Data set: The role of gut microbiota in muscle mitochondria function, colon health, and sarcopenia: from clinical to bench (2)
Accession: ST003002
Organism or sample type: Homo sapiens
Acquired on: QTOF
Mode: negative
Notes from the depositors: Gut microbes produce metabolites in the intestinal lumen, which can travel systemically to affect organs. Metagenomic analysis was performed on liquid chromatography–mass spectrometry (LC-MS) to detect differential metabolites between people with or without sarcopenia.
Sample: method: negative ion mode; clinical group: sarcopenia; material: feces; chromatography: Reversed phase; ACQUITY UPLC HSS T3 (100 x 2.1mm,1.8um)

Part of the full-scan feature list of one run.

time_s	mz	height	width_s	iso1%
268	289.165	3.2e2	4	-
268	412.171	2.6e2	2	-
269	257.166	9.0e2	5	-
269	381.191	7.1e2	3	-
269	301.071	5.1e2	2	-
269	497.274	5.1e2	2	-
269	544.239	4.1e2	2	-
269	315.086	3.9e2	3	-
269	373.186	3.6e2	3	-
269	353.169	3.5e2	5	-
269	220.115	8.3e2	2	-
270	385.145	3.3e2	2	-
270	347.243	3.1e2	2	-
270	269.139	2.9e2	4	-
270	469.278	5.5e2	3	-
270	220.846	5.1e2	35	-
271	609.327	1.1e3	5	37
271	556.239	7.6e2	3	-
271	241.145	7.6e2	3	-
271	591.210	4.2e2	3	-
271	258.819	3.3e2	7	-
271	144.045	9.9e2	3	-
271	475.233	5.3e2	2	-
271	195.933	5.2e2	60	-
271	127.871	3.7e2	4	-
271	187.861	3.5e2	15	-
272	373.153	1.2e3	4	-
272	212.129	5.5e2	5	-
272	379.140	3.9e2	6	-
272	197.903	3.9e2	14	-
272	189.957	3.8e2	7	-
272	285.964	3.7e2	5	-
272	122.894	3.4e2	14	-
272	113.989	2.7e2	6	-
272	99.926	3.8e2	22	-
272	359.115	3.2e2	3	-
272	168.887	3.2e2	9	-
273	530.258	1.3e3	3	37
273	503.240	5.3e2	3	-
273	198.907	3.9e2	7	-
273	217.850	3.6e2	14	-
273	177.845	3.8e2	14	-
273	158.847	3.7e2	12	-
273	170.885	3.4e2	11	-
273	253.827	2.7e2	3	-
274	222.831	5.2e2	27	-
274	243.897	3.5e2	7	-
274	302.102	9.5e2	3	-
274	293.102	7.2e2	3	-
274	256.822	3.2e2	12	-
274	377.135	3.8e2	2	-
275	314.140	5.6e2	2	-
275	485.220	4.9e2	4	-
275	491.227	4.7e2	2	-
275	283.967	4.4e2	13	-
275	193.816	4.3e2	36	-
276	217.048	1.0e3	4	-
276	329.102	8.8e2	4	-
276	335.160	8.2e2	6	-
276	296.008	8.0e2	5	-
276	307.166	7.9e2	3	-
276	419.149	5.2e2	5	-
276	259.155	4.7e2	3	-
276	275.177	3.9e2	5	-
276	484.019	3.9e2	4	-
276	220.022	1.1e3	3	-
276	297.883	1.0e3	4	-
276	293.034	9.5e2	4	-
276	369.064	7.9e2	2	-
276	193.004	6.0e2	3	-
276	432.031	4.6e2	2	-
276	160.106	4.2e2	22	-
276	347.243	3.8e2	3	-
276	434.029	3.7e2	2	-
276	182.082	3.7e2	5	-
276	298.983	3.5e2	2	-
276	194.082	3.4e2	2	-
276	303.172	3.1e2	4	-
277	295.886	1.2e3	4	-
277	166.088	6.6e2	5	-
277	254.994	6.3e2	3	-
277	277.920	5.3e2	3	-
277	229.144	5.2e2	22	-
277	380.144	4.6e2	2	-
277	372.038	4.0e2	2	-
277	257.138	3.9e2	3	-
277	482.022	3.7e2	4	-
277	355.896	3.6e2	3	-
277	981.014	3.2e2	2	-
277	268.990	3.2e2	3	-
278	345.227	9.4e2	6	-
278	289.164	3.9e2	3	-
278	381.201	3.1e2	4	-
278	399.185	6.0e2	4	-
278	203.832	4.9e2	14	-
278	412.171	3.8e2	6	-
279	386.160	1.2e3	5	-
279	449.156	4.7e2	4	-
279	359.207	4.3e2	29	-
279	253.827	2.7e2	4	-
279	225.927	8.5e2	15	-
279	223.841	6.1e2	35	-
280	192.958	7.1e2	5	-
280	367.186	3.3e2	2	-
280	127.871	3.1e2	2	-
280	119.947	2.6e2	4	-
280	209.949	1.1e3	13	-
280	130.066	1.0e3	3	-
280	249.978	4.8e2	21	-
280	565.230	4.7e2	2	-
280	375.201	3.6e2	2	-
280	243.897	3.6e2	5	-
280	174.056	3.2e2	2	-
280	113.989	2.8e2	4	-
281	241.108	5.2e2	5	-
281	222.831	4.0e2	4	-
281	297.097	1.2e3	3	-
281	321.206	5.3e2	4	-
281	214.145	4.5e2	3	-
282	491.227	7.8e2	3	-
282	287.148	5.2e2	4	-
283	615.314	1.0e3	7	42
283	694.276	8.9e2	7	-
283	713.280	8.7e2	7	-
283	609.327	7.7e2	6	-
283	357.190	5.2e2	10	-
283	317.196	4.3e2	3	-
283	652.294	3.1e2	5	-
283	627.337	6.8e2	6	-
284	199.098	1.1e3	7	-
284	654.311	8.8e2	5	44
284	693.259	6.5e2	3	-
284	406.207	5.2e2	9	-
284	225.112	4.8e2	3	-
284	707.326	3.8e2	3	-
284	983.990	3.6e2	68	-
284	319.129	2.8e2	3	-
284	257.129	1.2e3	3	-
284	651.290	6.5e2	8	-
284	380.146	5.6e2	2	-
284	239.129	3.4e2	2	-
285	679.312	5.1e2	7	-
285	736.238	4.5e2	6	-
285	333.144	3.6e2	4	-
285	695.279	3.1e2	6	-
285	653.291	3.0e2	5	-
285	981.015	2.8e2	13	-
285	349.167	8.8e2	3	-
285	315.123	5.3e2	2	-
285	378.117	4.5e2	2	-
285	155.107	3.8e2	8	-
285	729.247	3.2e2	5	-
285	425.165	3.1e2	3	-
286	465.248	9.7e2	3	-
286	528.243	9.6e2	4	44
286	408.222	5.7e2	9	-
286	335.160	4.0e2	8	-
286	113.097	6.0e2	33	-
286	721.310	3.7e2	5	-
286	514.891	3.1e2	14	-
287	271.155	3.9e2	16	-
287	493.242	1.2e3	3	35
288	215.071	3.8e2	3	-
288	261.077	3.8e2	3	-
288	417.133	1.1e3	3	-
288	291.171	1.1e3	4	-
288	321.178	1.1e3	3	-
288	359.154	6.2e2	4	-
288	303.172	5.4e2	4	-
288	307.166	5.3e2	4	-
288	115.077	4.7e2	28	-
289	500.239	6.1e2	5	-
289	419.147	4.5e2	3	-
289	363.182	4.3e2	4	-
289	113.989	2.8e2	11	-
289	187.860	2.6e2	4	-
290	227.128	7.0e2	8	-
290	468.212	4.0e2	4	-
290	178.834	6.3e2	17	-
290	299.128	3.7e2	2	-
291	470.228	1.0e3	3	-
291	533.223	3.8e2	2	-
291	203.832	3.7e2	13	-
291	122.894	2.9e2	8	-
291	176.837	6.3e2	16	-
291	351.082	4.6e2	4	-
291	259.060	4.3e2	3	-
291	437.972	4.2e2	4	-
292	363.144	7.2e2	3	-
292	391.180	3.1e2	7	-
292	473.948	4.2e2	4	-
293	427.100	4.5e2	4	-
293	258.819	3.4e2	11	-
293	479.227	6.5e2	3	-
293	355.175	5.0e2	8	-
293	475.945	4.8e2	4	-
293	358.093	4.4e2	6	-
293	365.207	4.4e2	2	-
293	179.841	3.4e2	4	-
294	333.181	1.2e3	7	-
